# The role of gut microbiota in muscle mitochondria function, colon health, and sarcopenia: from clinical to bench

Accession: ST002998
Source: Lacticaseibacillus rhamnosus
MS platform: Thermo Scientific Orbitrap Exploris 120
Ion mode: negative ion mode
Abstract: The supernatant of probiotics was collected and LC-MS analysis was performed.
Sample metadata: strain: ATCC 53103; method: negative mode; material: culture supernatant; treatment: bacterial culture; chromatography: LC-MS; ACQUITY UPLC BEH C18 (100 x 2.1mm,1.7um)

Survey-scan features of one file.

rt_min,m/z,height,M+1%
4.34,779.9,1.4e6,38
4.34,430.2,9.3e5,-
4.34,780.4,8.9e5,-
4.34,618.3,5.9e5,-
4.34,841.9,4.2e5,21
4.34,542.3,2.9e5,-
4.34,840.9,2.6e5,-
4.35,870.4,5.7e5,-
4.35,553.7,2.5e5,-
4.36,503.0,1.3e6,-
4.36,201.0,1.1e6,-
4.37,155.0,6.6e5,-
4.37,495.7,5.2e5,-
4.37,255.0,5.0e5,-
4.37,216.0,3.9e5,-
4.37,229.0,3.5e5,-
4.38,359.2,1.1e6,-
4.38,311.0,6.7e5,-
4.38,412.9,5.3e5,-
4.38,470.9,5.1e5,-
4.38,425.0,4.3e5,-
4.39,202.1,7.5e5,-
4.39,317.1,6.5e5,-
4.39,476.2,5.9e5,-
4.39,179.0,3.7e5,-
4.39,627.9,3.5e5,-
4.41,296.0,1.5e6,-
4.41,475.7,1.3e6,-
4.41,292.9,6.9e5,-
4.41,289.0,3.2e5,-
4.41,143.0,2.1e5,-
4.42,161.0,7.3e5,-
4.42,680.3,4.3e5,-
4.42,158.9,3.6e5,-
4.43,174.9,6.3e5,-
4.43,633.8,4.3e5,-
4.43,953.5,2.6e5,-
4.43,408.2,2.5e5,-
4.44,730.8,1.2e6,-
4.44,547.2,9.8e5,-
